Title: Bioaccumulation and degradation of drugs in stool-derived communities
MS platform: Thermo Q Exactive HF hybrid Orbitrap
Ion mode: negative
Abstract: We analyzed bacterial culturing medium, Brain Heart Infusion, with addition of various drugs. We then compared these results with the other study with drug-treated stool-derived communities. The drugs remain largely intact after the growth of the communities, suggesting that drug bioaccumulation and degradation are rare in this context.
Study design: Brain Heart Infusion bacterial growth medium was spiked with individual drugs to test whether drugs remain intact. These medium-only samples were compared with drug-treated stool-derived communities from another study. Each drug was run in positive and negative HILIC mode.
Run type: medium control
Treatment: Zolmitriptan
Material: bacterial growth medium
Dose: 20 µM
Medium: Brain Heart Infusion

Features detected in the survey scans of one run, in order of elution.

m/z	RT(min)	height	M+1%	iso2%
173.926	0.34	1.2e6	-	-
144.923	0.34	1.1e6	-	-
187.941	0.34	8.6e5	-	-
162.839	0.34	8.4e5	-	-
160.841	0.34	8.2e5	-	-
299.919	0.34	8.0e5	10	-
163.897	0.34	4.8e5	-	-
121.029	0.34	4.4e5	6	-
232.931	0.34	4.0e5	19	-
129.936	0.34	3.4e5	-	-
265.851	0.34	3.3e5	-	-
362.876	0.34	2.9e5	22	-
219.845	0.34	2.8e5	-	-
218.929	0.34	2.8e5	-	-
164.836	0.34	2.6e5	-	-
116.920	0.34	2.5e5	-	-
229.937	0.34	2.2e5	-	-
221.903	0.34	2.1e5	-	-
101.933	0.34	2.0e5	-	-
153.868	0.34	2.0e5	-	-
221.842	0.34	1.8e5	-	-
150.941	0.34	1.8e5	-	-
119.907	0.34	1.7e5	-	-
114.933	0.34	1.7e5	-	-
192.928	0.34	1.6e5	-	-
165.894	0.34	1.4e5	-	-
174.926	0.34	1.3e5	-	-
257.035	0.34	4.9e5	-	-
231.033	0.34	2.9e5	-	-
282.959	0.34	2.7e5	-	-
215.033	0.34	1.8e5	-	-
277.021	0.34	1.4e5	-	-
170.870	0.34	1.3e5	-	-
165.074	0.34	1.3e5	-	-
207.931	0.34	1.3e5	-	-
203.002	0.35	6.4e5	-	-
180.899	0.35	3.4e5	-	-
258.916	0.35	3.1e5	-	-
135.970	0.35	2.5e5	-	-
140.985	0.35	1.6e5	-	-
